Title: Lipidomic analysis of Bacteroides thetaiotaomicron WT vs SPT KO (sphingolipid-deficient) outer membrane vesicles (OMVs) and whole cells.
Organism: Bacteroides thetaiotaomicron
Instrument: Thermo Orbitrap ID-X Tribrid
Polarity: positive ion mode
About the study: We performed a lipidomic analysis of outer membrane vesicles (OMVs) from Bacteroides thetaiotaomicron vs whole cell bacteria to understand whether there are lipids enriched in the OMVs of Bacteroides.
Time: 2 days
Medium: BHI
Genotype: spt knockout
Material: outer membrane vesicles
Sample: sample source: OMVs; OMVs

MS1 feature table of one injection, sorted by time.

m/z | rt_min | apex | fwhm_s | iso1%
275.164 | 6.72 | 3.4e5 | 10 | 20
606.507 | 6.72 | 1.5e5 | 3 | 40
503.268 | 6.72 | 6.7e4 | 10 | 42
449.342 | 6.73 | 8.7e4 | 8 | -
875.580 | 6.73 | 8.0e4 | 8 | 67
1061.601 | 6.74 | 2.5e5 | 3 | 59
679.364 | 6.75 | 7.9e4 | 3 | 44
507.345 | 6.76 | 1.8e5 | 3 | 35
925.653 | 6.76 | 8.1e4 | 3 | 53
467.352 | 6.76 | 7.7e4 | 3 | 38
550.870 | 6.76 | 5.4e4 | 51 | -
558.473 | 6.77 | 3.0e5 | 10 | 38
683.480 | 6.77 | 2.6e5 | 3 | 39
523.436 | 6.77 | 1.2e5 | 9 | 30
326.342 | 6.77 | 5.5e4 | 3 | -
560.504 | 6.79 | 5.7e4 | 4 | 45
907.643 | 6.79 | 5.2e4 | 6 | 53
456.883 | 6.81 | 5.1e4 | 38 | -
474.347 | 6.83 | 3.3e5 | 3 | 33
452.365 | 6.83 | 1.3e5 | 3 | 23
473.339 | 6.83 | 1.2e5 | 3 | -
892.655 | 6.83 | 8.0e4 | 4 | 55
491.329 | 6.83 | 5.9e4 | 3 | 37
505.329 | 6.83 | 3.1e5 | 2 | 28
565.444 | 6.83 | 2.8e5 | 7 | -
489.313 | 6.83 | 2.4e5 | 3 | 33
451.357 | 6.83 | 8.6e4 | 4 | -
923.638 | 6.83 | 5.8e4 | 3 | 60
483.347 | 6.84 | 8.9e4 | 3 | 32
523.397 | 6.85 | 1.0e5 | 5 | 30
623.476 | 6.87 | 5.1e4 | 4 | 49
594.413 | 6.88 | 2.9e5 | 4 | 35
489.334 | 6.88 | 1.2e5 | 8 | -
874.625 | 6.89 | 2.2e5 | 10 | 33
352.357 | 6.89 | 1.8e5 | 3 | 29
566.448 | 6.89 | 1.0e5 | 4 | -
374.340 | 6.89 | 7.9e4 | 3 | 25
582.453 | 6.91 | 2.5e5 | 3 | 39
560.471 | 6.91 | 7.6e4 | 3 | 44
873.622 | 6.91 | 3.8e5 | 9 | -
635.489 | 6.91 | 1.5e5 | 11 | 77
887.638 | 6.92 | 7.5e4 | 7 | 59
471.287 | 6.93 | 1.2e5 | 10 | 30
576.324 | 6.93 | 6.1e4 | 14 | -
622.538 | 6.93 | 5.8e4 | 5 | -
316.953 | 6.93 | 5.5e4 | 53 | -
481.425 | 6.95 | 1.3e5 | 4 | 35
758.482 | 6.95 | 9.1e4 | 3 | 37
741.455 | 6.95 | 8.4e4 | 3 | 42
606.507 | 6.97 | 8.3e4 | 3 | 38
616.478 | 6.98 | 6.5e4 | 4 | 39
808.465 | 6.99 | 1.2e5 | 3 | 38
792.500 | 6.99 | 1.1e5 | 3 | 40
488.395 | 6.99 | 5.6e4 | 3 | 37
697.495 | 7.00 | 1.5e5 | 3 | 35
522.449 | 7.00 | 5.7e4 | 3 | -
509.420 | 7.01 | 2.1e5 | 6 | 31
544.457 | 7.01 | 1.8e5 | 8 | 39
527.371 | 7.01 | 5.4e4 | 4 | 31
666.434 | 7.01 | 1.1e5 | 4 | 46
838.498 | 7.03 | 1.5e5 | 3 | 61
833.542 | 7.03 | 1.0e5 | 3 | 56
555.462 | 7.05 | 1.7e5 | 3 | 35
652.455 | 7.05 | 1.2e5 | 4 | 38
593.418 | 7.05 | 1.1e5 | 3 | 39
299.258 | 7.05 | 1.1e5 | 3 | -
313.237 | 7.05 | 7.2e4 | 3 | -
338.909 | 7.06 | 2.0e5 | 80 | -
613.515 | 7.06 | 1.2e5 | 3 | 36
1240.812 | 7.07 | 5.9e4 | 3 | 82
453.442 | 7.07 | 3.4e5 | 3 | 28
838.477 | 7.07 | 1.9e5 | 3 | 65
475.423 | 7.08 | 7.6e4 | 3 | 28
497.421 | 7.09 | 6.7e4 | 3 | 25
665.012 | 7.10 | 9.6e4 | 7 | 42
780.648 | 7.12 | 1.8e5 | 3 | 54
664.510 | 7.12 | 1.1e5 | 8 | -
701.690 | 7.12 | 9.2e4 | 2 | 49
521.258 | 7.14 | 6.9e4 | 16 | -
596.469 | 7.14 | 1.8e5 | 3 | 46
574.487 | 7.14 | 6.0e4 | 2 | -
637.492 | 7.16 | 4.0e5 | 3 | 37
479.371 | 7.16 | 2.0e5 | 4 | 32
456.864 | 7.16 | 5.9e4 | 25 | -
467.410 | 7.16 | 5.7e4 | 6 | 47
453.442 | 7.16 | 2.0e5 | 3 | 29
630.411 | 7.16 | 8.7e4 | 7 | -
796.534 | 7.16 | 5.0e4 | 5 | 58
383.331 | 7.17 | 7.2e4 | 3 | 36
699.508 | 7.18 | 1.5e5 | 3 | 40
579.460 | 7.19 | 3.7e5 | 5 | 40
537.413 | 7.19 | 3.1e5 | 5 | 32
498.346 | 7.19 | 2.3e5 | 15 | -
923.638 | 7.19 | 7.1e4 | 3 | 70
521.303 | 7.19 | 5.1e4 | 2 | -
487.318 | 7.20 | 1.1e5 | 4 | 41
465.336 | 7.20 | 9.3e4 | 3 | 36
509.351 | 7.20 | 7.3e4 | 14 | -
887.638 | 7.20 | 6.4e4 | 10 | -
495.335 | 7.20 | 5.3e4 | 12 | -
